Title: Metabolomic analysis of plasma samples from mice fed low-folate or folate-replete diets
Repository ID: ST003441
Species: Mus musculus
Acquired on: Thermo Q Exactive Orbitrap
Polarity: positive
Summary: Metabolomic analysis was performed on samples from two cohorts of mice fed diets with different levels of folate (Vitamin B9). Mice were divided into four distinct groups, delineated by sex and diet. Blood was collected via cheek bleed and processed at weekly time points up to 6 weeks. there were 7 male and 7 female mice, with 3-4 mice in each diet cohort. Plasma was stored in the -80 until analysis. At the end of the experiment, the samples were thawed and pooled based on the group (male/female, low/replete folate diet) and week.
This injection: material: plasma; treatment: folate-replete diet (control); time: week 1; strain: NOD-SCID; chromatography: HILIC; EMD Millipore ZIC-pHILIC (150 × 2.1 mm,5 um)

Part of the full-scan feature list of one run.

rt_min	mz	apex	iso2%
16.75	212.109	1.2e5	-
16.77	233.915	2.6e5	-
16.79	235.913	2.7e5	-
16.79	172.116	1.2e5	-
16.81	214.099	3.0e5	-
16.81	212.084	2.8e5	-
16.81	213.094	1.9e5	-
16.81	212.177	1.3e5	-
16.89	156.077	4.8e5	-
16.93	241.154	1.0e5	-
16.97	276.195	3.3e5	-
16.99	400.887	8.6e4	-
17.01	228.196	2.9e5	-
17.03	202.180	1.8e5	-
17.07	239.139	4.2e5	-
17.07	212.174	9.9e4	-
17.11	252.048	1.4e5	-
17.11	193.133	1.2e5	-
17.11	186.124	1.1e5	-
17.11	173.117	9.5e4	-
17.13	382.876	1.0e5	-
17.20	212.085	3.1e5	-
17.20	155.107	2.2e5	-
17.20	193.095	1.6e5	-
17.22	194.085	2.8e5	-
17.22	329.005	1.7e5	-
17.22	162.929	8.5e4	-
17.24	100.024	1.1e5	-
17.24	212.081	9.7e4	-
17.24	74.096	8.9e4	-
17.36	374.903	1.5e5	-
17.38	125.071	5.6e5	-
17.38	126.103	2.9e5	-
17.38	212.087	2.6e5	-
17.38	139.050	8.9e4	-
17.40	152.047	2.6e5	-
17.40	445.164	1.8e5	-
17.46	120.972	1.2e5	-
17.48	143.040	1.7e5	-
17.48	400.243	1.4e5	-
17.50	168.138	1.7e5	-
17.52	95.060	1.1e6	-
17.52	172.133	7.0e5	-
17.52	212.174	9.3e4	-
17.52	154.044	9.3e4	-
17.52	244.933	9.1e4	-
17.54	186.944	3.8e5	16
17.54	296.926	9.8e4	-
17.56	226.936	2.4e5	-
17.56	202.922	1.6e5	-
17.56	164.930	1.3e5	-
17.56	186.912	1.2e5	-
17.58	268.893	1.1e5	-
17.58	308.885	8.3e4	-
17.60	405.199	3.1e5	-
17.60	292.908	2.8e5	-
17.60	263.146	1.7e5	-
17.60	358.879	1.6e5	-
17.60	398.872	1.3e5	-
17.60	250.891	1.2e5	-
17.60	226.904	1.0e5	-
17.62	168.069	3.0e5	-
17.62	464.843	1.8e5	-
17.62	570.809	1.1e5	-
17.66	230.140	2.6e5	-
17.66	250.177	1.0e5	-
17.68	146.980	9.9e5	-
17.72	123.964	1.4e5	-
17.72	140.971	1.3e5	-
17.76	158.154	1.9e5	-
17.76	253.059	1.5e5	-
17.76	100.076	1.2e5	-
17.78	146.165	1.9e5	-
17.80	90.091	3.9e5	-
17.80	362.023	1.5e5	-
17.80	268.893	1.3e5	-
17.82	128.937	5.5e5	-
17.82	813.773	5.4e5	-
17.82	413.872	3.1e5	-
17.82	835.756	2.6e5	-
17.82	274.792	2.5e5	-
17.82	168.953	1.8e5	-
17.84	128.945	7.3e5	-
17.84	771.782	5.5e5	-
17.84	128.943	5.3e5	-
17.84	404.886	3.7e5	-
17.84	674.836	3.6e5	-
17.84	292.920	3.3e5	-
17.84	551.339	2.9e5	-
17.84	234.824	2.7e5	-
17.84	765.738	2.5e5	-
17.84	542.322	2.4e5	-
17.84	795.737	2.2e5	-
17.84	202.921	1.9e5	-
17.84	712.256	1.9e5	-
17.84	150.027	1.6e5	-
17.84	72.758	1.5e5	-
17.84	730.293	1.5e5	-
17.86	928.757	1.0e6	-
17.86	466.856	9.8e5	-
17.86	718.801	9.4e5	-
17.86	572.804	9.3e5	-
17.86	678.767	8.8e5	-
17.86	583.810	8.0e5	-
17.86	709.782	4.9e5	-
17.86	855.764	4.8e5	-
17.86	932.702	4.5e5	-
17.86	526.831	3.9e5	-
17.86	817.718	3.7e5	-
17.86	624.329	3.1e5	-
17.86	677.310	2.8e5	-
17.86	758.818	2.5e5	-
17.86	359.895	2.2e5	-
17.86	646.311	2.1e5	-
17.86	697.319	2.0e5	-
17.86	70.753	1.7e5	-
17.86	781.301	1.7e5	-
17.86	73.195	1.7e5	-
17.86	659.275	1.4e5	-
17.86	414.361	1.1e5	-
17.86	168.889	1.0e5	-
17.88	687.800	1.0e6	-
17.88	656.801	9.4e5	-
17.88	729.791	9.2e5	-
17.88	643.837	7.8e5	-
17.88	645.810	7.2e5	-
17.88	870.700	7.0e5	-
17.88	784.732	6.4e5	-
17.88	950.737	5.3e5	-
17.88	769.809	5.0e5	-
17.88	866.723	4.1e5	-
17.88	811.800	4.0e5	-
17.88	848.717	3.9e5	-
17.88	655.330	3.7e5	-
17.88	888.738	3.6e5	-
17.88	890.705	3.6e5	-
17.88	976.664	3.5e5	-
17.88	248.931	3.4e5	-
17.88	540.348	3.4e5	-
17.88	919.737	3.1e5	-
17.88	73.196	2.8e5	-
17.88	562.329	2.6e5	-
17.88	845.273	2.6e5	-
17.88	317.916	2.4e5	-
17.88	961.726	2.2e5	-
17.88	761.292	2.0e5	-
17.88	102.974	1.9e5	-
17.88	166.097	1.6e5	-
17.88	970.744	1.5e5	-
17.88	413.266	1.4e5	-
17.89	612.836	1.1e6	-
17.89	685.827	1.0e6	-
17.89	800.810	9.5e5	-
17.89	884.792	9.3e5	-
17.89	780.800	8.5e5	-
17.89	968.775	8.3e5	-
17.89	171.099	7.7e5	-
17.89	667.792	7.7e5	-
17.89	464.857	7.6e5	-
17.89	791.791	7.4e5	-
17.89	559.855	6.8e5	-
17.89	990.756	6.1e5	-
17.89	917.764	6.1e5	-
17.89	833.783	6.0e5	-
17.89	886.764	5.5e5	-
17.89	694.845	5.2e5	-
17.89	610.864	4.6e5	-
17.89	740.783	4.1e5	-
17.89	590.856	4.0e5	-
17.89	853.790	3.7e5	-
17.89	778.827	3.6e5	-
17.89	895.782	3.6e5	-
17.89	509.348	2.9e5	-
17.89	910.721	2.8e5	-
17.89	504.849	2.4e5	-
17.89	517.864	2.3e5	-
17.89	689.772	2.3e5	-
17.89	753.744	2.2e5	-
17.89	728.320	2.2e5	-
17.89	943.687	1.5e5	-
17.89	85.219	1.2e5	-
17.91	625.786	1.1e6	-
17.91	731.751	1.1e6	-
17.91	594.802	1.0e6	-
17.91	826.738	1.0e6	-
17.91	497.855	1.0e6	-
17.91	707.810	9.8e5	-
17.91	727.819	6.8e5	-
17.91	749.799	6.6e5	-
17.91	179.065	6.1e5	-
17.91	455.864	5.1e5	-
17.91	948.764	4.7e5	-
17.91	875.773	4.7e5	-
17.91	360.878	4.2e5	-
17.91	824.764	4.2e5	-
17.91	897.754	3.9e5	-
17.91	762.763	3.5e5	-
17.91	213.110	3.4e5	-
17.91	256.059	3.3e5	-
17.91	582.339	3.1e5	-
